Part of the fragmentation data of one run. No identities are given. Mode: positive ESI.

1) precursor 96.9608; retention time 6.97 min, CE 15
# m/z|int
62.3056|100
93.9887|88
58.8041|67
83.4727|63
56.1514|57
95.2526|41
59.9500|39

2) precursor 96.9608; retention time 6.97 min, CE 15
# m/z|int
92.2394|100
81.1034|26

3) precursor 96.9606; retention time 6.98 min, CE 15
# m/z|int
63.0504|100
75.9920|95
60.9638|56
74.9853|32

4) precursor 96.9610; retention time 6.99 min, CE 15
# m/z|int
71.1822|100
74.6060|94
74.5174|83
58.8724|57
80.3938|43

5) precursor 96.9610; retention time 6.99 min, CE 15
# m/z|int
51.1452|100

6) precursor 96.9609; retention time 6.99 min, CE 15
# m/z|int
89.0016|100
63.8827|29
87.0026|18
81.0531|16

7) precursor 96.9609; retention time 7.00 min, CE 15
# m/z|int
88.2944|100
80.9718|86

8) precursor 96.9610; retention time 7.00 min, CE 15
# m/z|int
82.0274|100
83.3962|53
85.4188|46
88.3811|33
75.8636|30
82.4825|30
93.4941|26

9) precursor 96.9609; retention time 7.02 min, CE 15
# m/z|int
57.9077|100
56.0594|85
93.9063|44
92.8751|42
67.9295|31

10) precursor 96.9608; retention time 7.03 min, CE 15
# m/z|int
85.6595|100
81.5688|55
55.3388|47
55.1353|42
91.5626|33

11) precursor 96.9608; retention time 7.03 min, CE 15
# m/z|int
70.4472|100
53.1792|20

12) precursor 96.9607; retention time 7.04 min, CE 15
# m/z|int
85.0465|100
84.9365|47
87.9810|40
71.0966|31
79.8930|27
60.9144|22
63.9041|21
59.0460|15
77.0621|14

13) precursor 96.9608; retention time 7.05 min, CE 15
# m/z|int
94.2892|100
67.7008|88
95.1954|63
79.6146|51
75.5206|40
75.3171|37
85.2170|35
85.0839|33

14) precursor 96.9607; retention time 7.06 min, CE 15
# m/z|int
63.6598|100
95.2953|50
92.7236|43
68.8314|30

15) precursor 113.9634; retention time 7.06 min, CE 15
# m/z|int
78.2070|100
95.1424|77
88.2493|58
89.6731|55
95.1682|52
103.7709|45

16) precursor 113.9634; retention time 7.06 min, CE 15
# m/z|int
56.0172|100
113.9605|95

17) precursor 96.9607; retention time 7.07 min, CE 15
# m/z|int
61.5179|100
79.4840|73
83.1096|73
80.2692|66
64.3474|63
78.8626|61
79.1511|60
73.3452|58
74.4709|58
74.7866|52

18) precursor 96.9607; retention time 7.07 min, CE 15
# m/z|int
71.7804|100
71.6900|54

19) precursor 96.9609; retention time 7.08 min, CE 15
# m/z|int
50.9974|100
57.3790|47
94.4144|27
57.3242|23
87.4575|22

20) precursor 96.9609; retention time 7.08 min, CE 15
# m/z|int
70.1537|100
64.2580|56
94.3618|52

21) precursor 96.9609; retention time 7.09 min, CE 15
# m/z|int
79.6245|100
71.4821|64
71.1251|58
51.9299|47
92.2082|46
74.7395|44
94.8241|44
80.2532|42
74.6872|33
52.7896|25

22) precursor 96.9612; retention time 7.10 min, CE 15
# m/z|int
95.0059|100
91.6261|31
85.4776|29
50.4668|25
53.8933|22
57.3073|22
55.4146|20

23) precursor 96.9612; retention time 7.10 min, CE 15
# m/z|int
56.6883|100

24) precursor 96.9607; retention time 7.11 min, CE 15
# m/z|int
80.3005|100
89.6558|58
65.6266|58
74.3389|53
67.5850|40
51.7249|36
64.2883|30
76.4343|28
56.8735|26
68.9965|26

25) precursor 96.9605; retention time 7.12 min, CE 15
# m/z|int
65.1476|100
71.3057|38
81.3774|35
53.5520|34
68.3429|32
53.4592|28
88.4716|28
76.4848|23
84.4601|23
73.1408|20

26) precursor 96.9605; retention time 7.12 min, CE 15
# m/z|int
72.3559|100

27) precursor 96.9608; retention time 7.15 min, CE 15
# m/z|int
92.0995|100
69.0065|88
82.0788|69
58.0184|58

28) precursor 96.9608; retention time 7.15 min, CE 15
# m/z|int
86.2492|100

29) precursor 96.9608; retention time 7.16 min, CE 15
# m/z|int
78.0775|100
80.4103|44
50.5095|20
54.5805|18
92.3493|15
58.2740|11
58.8382|11
62.8944|11

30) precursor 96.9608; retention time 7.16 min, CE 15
# m/z|int
53.3125|100
77.0247|20

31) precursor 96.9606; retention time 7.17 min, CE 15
# m/z|int
85.3104|100
92.3027|53
90.7759|49

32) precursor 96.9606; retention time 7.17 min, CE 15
# m/z|int
85.1615|100

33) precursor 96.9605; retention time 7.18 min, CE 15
# m/z|int
67.9557|100
75.0230|80
56.9931|67
54.9512|48

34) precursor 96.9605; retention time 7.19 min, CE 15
# m/z|int
78.2631|100

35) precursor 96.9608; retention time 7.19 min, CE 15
# m/z|int
63.8994|100
55.9330|75
74.0833|71

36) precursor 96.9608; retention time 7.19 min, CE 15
# m/z|int
56.0159|100

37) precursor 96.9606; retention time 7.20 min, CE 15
# m/z|int
57.1979|100
67.1315|81

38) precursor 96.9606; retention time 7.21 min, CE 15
# m/z|int
57.7870|100
86.4368|41
86.7752|30

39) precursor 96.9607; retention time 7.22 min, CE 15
# m/z|int
71.9606|100

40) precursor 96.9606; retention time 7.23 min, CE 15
# m/z|int
71.1323|100
91.1410|11
93.5989|7

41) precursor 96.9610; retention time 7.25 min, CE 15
# m/z|int
89.0611|100
87.3658|49
86.2170|41

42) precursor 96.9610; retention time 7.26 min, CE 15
# m/z|int
58.2553|100
59.4705|41

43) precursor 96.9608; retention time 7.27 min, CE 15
# m/z|int
88.0116|100
92.1695|79

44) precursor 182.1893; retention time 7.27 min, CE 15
# m/z|int
182.1930|100
110.0953|35
174.8357|30
98.9599|23
97.9686|18
171.1024|14
96.9374|13

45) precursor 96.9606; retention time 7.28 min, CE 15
# m/z|int
93.0867|100

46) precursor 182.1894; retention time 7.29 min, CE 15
# m/z|int
165.9134|100
182.1923|60
150.0264|35
158.0969|32
59.9020|30
142.0502|26
166.9879|25
58.9081|25
65.8978|23
109.0894|23

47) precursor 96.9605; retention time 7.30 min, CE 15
# m/z|int
94.6490|100

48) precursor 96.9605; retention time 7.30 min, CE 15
# m/z|int
79.2557|100
86.5932|35

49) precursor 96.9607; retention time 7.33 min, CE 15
# m/z|int
55.5633|100

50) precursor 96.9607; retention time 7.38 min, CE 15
# m/z|int
58.9315|100
56.0633|62
66.0540|39
94.0584|25

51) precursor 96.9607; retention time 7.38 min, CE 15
# m/z|int
96.0453|100

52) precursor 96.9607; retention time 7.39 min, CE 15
# m/z|int
81.9310|100
65.0446|44
63.9360|16
63.0792|15
77.9104|15

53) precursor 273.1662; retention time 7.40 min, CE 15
# m/z|int
273.1657|100
213.8877|13
267.9041|13
90.9178|12
132.9035|10
146.9187|10
183.1216|8
151.0441|7
267.9351|7
143.8957|6

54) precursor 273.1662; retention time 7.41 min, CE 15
# m/z|int
273.1661|100
173.9326|13
171.8403|12
149.9739|11
172.8616|10
190.8712|9
232.9559|9
156.0612|8
187.9826|7
195.8611|7

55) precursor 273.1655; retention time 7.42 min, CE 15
# m/z|int
273.1638|100
224.9286|21
268.2703|21
254.1501|20
57.9098|17
71.0860|15
70.0627|15
210.8439|12
76.0780|11
104.9867|11

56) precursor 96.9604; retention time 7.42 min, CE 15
# m/z|int
83.4727|100
93.2638|60
87.8552|17

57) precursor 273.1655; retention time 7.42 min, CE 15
# m/z|int
273.1647|100
110.0309|28
208.0774|26
227.9999|13
84.9590|12
172.8615|10
193.9040|8
255.1189|8
111.8922|6
184.2177|6

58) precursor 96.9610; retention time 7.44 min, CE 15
# m/z|int
82.1947|100

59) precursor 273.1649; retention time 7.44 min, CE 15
# m/z|int
273.1679|100
151.0099|18
172.8597|15
136.8651|9
212.0042|8
238.1119|8
97.9536|5
152.8990|4
187.1093|4
195.0044|4

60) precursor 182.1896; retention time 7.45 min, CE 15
# m/z|int
182.1922|100
124.9767|71
97.9687|35
97.9366|33

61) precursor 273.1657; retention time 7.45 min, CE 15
# m/z|int
273.1638|100
154.9356|24
197.1608|13
259.0298|11
57.9067|11
226.2274|9
135.9062|8
196.0012|8
221.7565|8
145.0885|7

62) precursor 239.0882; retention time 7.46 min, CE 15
# m/z|int
153.0236|100
155.8538|66
239.0896|61
159.0818|51
151.0562|48
156.8842|46
225.1024|28
104.9405|25
142.8674|23

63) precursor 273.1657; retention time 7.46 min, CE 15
# m/z|int
273.1654|100
132.9035|16
134.8992|6
147.9297|5
216.8537|5
261.0997|4
157.8987|4
84.9450|4
84.9590|4
157.8729|4

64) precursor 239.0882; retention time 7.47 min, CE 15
# m/z|int
110.0653|100
178.0664|74
201.0410|74
140.8179|54
99.9615|51
112.9028|38
239.0860|36

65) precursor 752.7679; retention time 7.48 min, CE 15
# m/z|int
739.1453|100
744.8709|97
714.5259|96
129.1030|75
679.3228|67
750.6078|55
730.0266|54
730.2891|53
751.1050|49
672.5815|46

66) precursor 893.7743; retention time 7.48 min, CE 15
# m/z|int
717.4225|100
884.1591|76
886.1505|59
129.1013|57
890.6185|56
726.3112|52
892.2570|52
891.0953|51
891.6057|50
699.0522|50

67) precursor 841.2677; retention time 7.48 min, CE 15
# m/z|int
827.1836|100
830.0842|87
829.4363|76
798.9048|73
838.2493|65
830.6042|63
129.1012|62
717.9327|59
801.8050|53
830.2796|49

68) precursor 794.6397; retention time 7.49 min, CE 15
# m/z|int
773.0423|100
784.1487|79
84.0803|62
781.9611|52
753.2510|47
699.0536|45
767.0580|43
567.1630|38
755.4281|38
641.1809|33

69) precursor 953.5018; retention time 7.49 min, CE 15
# m/z|int
953.4976|100
941.7728|77
943.0270|74
940.6055|67
948.2151|63
942.6447|60
951.4170|57
947.8187|52
792.6937|51
941.8726|50

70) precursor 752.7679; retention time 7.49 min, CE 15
# m/z|int
120.0813|100
749.0793|65
348.7744|65
746.3866|62
717.9254|62
129.1003|61
680.1404|57
529.5378|52
187.1452|51
84.0444|51

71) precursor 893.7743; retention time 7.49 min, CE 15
# m/z|int
891.4827|100
891.8258|84
881.4100|65
879.3062|63
892.1023|62
858.5994|60
890.5669|58
883.2075|56
857.0082|55
889.6411|54

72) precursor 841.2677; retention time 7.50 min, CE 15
# m/z|int
830.9590|100
828.8007|89
824.7935|67
807.6124|65
834.1707|64
129.1026|64
84.0801|63
831.4434|62
808.6236|59
717.4328|57

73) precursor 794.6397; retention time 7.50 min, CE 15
# m/z|int
129.1013|100
784.6006|84
781.1909|82
792.5682|69
631.4044|67
792.9378|62
717.4250|59
791.0605|59
731.9875|55
575.3605|55

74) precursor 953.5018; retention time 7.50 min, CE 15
# m/z|int
953.4907|100
877.9952|49
898.3663|36
86.0964|34
824.4870|34
946.7806|33
948.5884|33
951.0822|32
905.9324|31
717.4310|30

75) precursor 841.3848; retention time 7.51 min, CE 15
# m/z|int
834.6526|100
839.7983|90
751.9689|87
824.4896|86
733.9235|85
798.5615|84
839.2067|81
837.0928|76
86.0962|73
777.8428|69

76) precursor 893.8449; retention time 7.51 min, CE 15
# m/z|int
892.1776|100
890.0260|89
717.4310|77
890.5178|63
884.7455|61
891.6315|53
841.3463|53
890.6379|52
889.2177|51
891.6446|49

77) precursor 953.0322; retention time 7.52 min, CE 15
# m/z|int
684.8979|100
950.9655|42
824.4935|41
945.3973|38
717.9330|34
940.6582|32
948.1080|31
932.8463|29
717.4263|28
950.0865|27

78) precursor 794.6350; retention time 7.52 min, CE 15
# m/z|int
129.1019|100
792.9610|88
778.6644|81
790.7537|79
724.2452|74
737.2786|74
717.9281|73
120.0819|71
742.6948|64
787.8486|63

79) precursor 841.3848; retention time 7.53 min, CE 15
# m/z|int
824.9890|100
129.1012|88
824.4893|85
717.4296|82
773.9711|77
784.6680|67
826.4970|63
838.3141|62
86.0970|59
839.2538|58

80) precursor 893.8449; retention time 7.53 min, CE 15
# m/z|int
129.1023|100
838.7346|96
892.0096|89
891.8345|81
717.9331|81
824.4922|79
891.9523|77
883.7057|72
717.4262|72
853.9519|60

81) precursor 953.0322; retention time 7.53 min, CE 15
# m/z|int
949.6765|100
950.8456|83
824.4833|79
941.9880|69
717.9318|63
948.9826|56
941.4772|54
901.8127|54
603.8799|50
825.4952|50

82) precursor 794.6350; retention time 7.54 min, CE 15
# m/z|int
784.2516|100
84.0808|98
129.1017|94
669.0938|94
717.4324|82
621.6874|80
761.1045|79
84.0443|77
769.2711|75
789.7733|72

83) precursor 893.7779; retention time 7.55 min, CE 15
# m/z|int
893.7764|100
129.1013|54
808.5865|41
843.7490|41
890.5125|40
839.1200|39
883.2004|36
892.0724|36
837.2225|35
840.7299|34

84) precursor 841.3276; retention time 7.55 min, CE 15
# m/z|int
129.1023|100
717.4278|90
819.7108|89
839.3766|83
824.4861|81
84.0811|78
841.3320|76
120.0801|73
800.3431|62
718.4307|62

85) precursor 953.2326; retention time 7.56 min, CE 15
# m/z|int
953.2290|100
942.3060|47
951.6649|45
948.3733|43
824.4899|42
942.0273|41
824.9948|38
120.0805|38
129.1013|37
942.2109|35

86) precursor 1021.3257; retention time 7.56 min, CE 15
# m/z|int
1021.3152|100
855.1002|29
1019.3792|29
982.7157|25
1017.6779|23
1014.6084|22
1019.6216|22
1018.5917|22
717.4233|21
824.4905|21

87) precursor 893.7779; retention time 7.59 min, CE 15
# m/z|int
824.9919|100
884.3594|98
824.4884|92
893.7745|91
129.1026|81
879.1315|77
891.6193|75
887.7211|61
717.4254|58
869.8476|55

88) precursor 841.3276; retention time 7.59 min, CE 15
# m/z|int
129.1014|100
717.4295|95
717.9323|82
824.4952|82
839.0217|78
839.4540|76
830.2683|66
84.0803|61
838.0834|56
827.0785|49

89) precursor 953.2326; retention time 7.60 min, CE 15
# m/z|int
951.5651|100
942.0214|74
940.6996|72
950.9822|65
717.4272|64
941.9002|56
824.4922|52
717.9315|49
950.0724|47
940.5057|44

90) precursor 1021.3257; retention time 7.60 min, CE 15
# m/z|int
1021.3142|100
824.4949|21
1017.7743|17
1021.3389|14
824.9947|13
717.4305|12
129.1016|12
1009.0231|11
1013.2722|11
1018.7940|11

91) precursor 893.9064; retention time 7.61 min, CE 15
# m/z|int
824.4932|100
884.0245|88
810.9965|83
893.9002|82
890.8991|81
824.9909|77
891.7795|77
129.1018|71
872.8149|68
879.0967|62

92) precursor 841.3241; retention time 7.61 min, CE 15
# m/z|int
839.2067|100
129.1018|71
824.4918|65
823.3866|53
699.0504|52
838.0942|51
717.4271|49
773.9699|44
839.3855|44
84.0801|43

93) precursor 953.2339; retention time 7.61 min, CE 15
# m/z|int
953.2232|100
824.4968|37
951.4863|32
824.9934|31
841.2751|29
951.1170|28
717.4343|27
84.0814|27
950.3674|25
129.1030|24

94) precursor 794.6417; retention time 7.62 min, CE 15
# m/z|int
751.5787|100
129.1025|99
717.4273|86
84.0799|84
780.7182|82
787.2357|81
774.4732|68
769.7441|67
782.0729|57
631.4039|56

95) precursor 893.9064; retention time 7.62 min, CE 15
# m/z|int
893.9033|100
824.9908|49
824.4907|33
891.8346|31
631.4051|29
717.4302|28
890.6559|26
129.1016|25
891.7391|25
717.9279|25

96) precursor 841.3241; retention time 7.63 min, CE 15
# m/z|int
841.3224|100
717.9282|88
824.4912|88
839.4169|84
129.1022|79
839.1401|77
839.3212|68
717.4282|63
838.7344|54
86.0957|49

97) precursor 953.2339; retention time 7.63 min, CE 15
# m/z|int
824.9984|100
631.4052|81
717.9276|80
941.0573|78
717.4238|78
950.8043|77
129.1028|69
951.7027|67
824.4958|66
950.9505|65

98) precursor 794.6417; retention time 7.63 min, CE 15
# m/z|int
129.1025|100
792.8305|95
84.0802|85
717.4265|78
717.9291|68
793.1322|56
120.0799|53
773.9626|50
778.4929|49
785.2745|48

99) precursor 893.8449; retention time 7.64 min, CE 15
# m/z|int
841.6921|100
875.5258|92
824.4915|76
892.0917|76
129.1030|67
824.9962|65
717.4271|65
874.1891|63
423.2005|60
875.9484|58

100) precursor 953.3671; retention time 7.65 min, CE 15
# m/z|int
953.3589|100
951.5769|60
950.9712|43
824.4964|41
129.1021|33
942.3494|32
933.2031|32
950.5153|31
904.8398|29
951.1611|26

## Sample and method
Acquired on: Waters SYNAPT G2-S
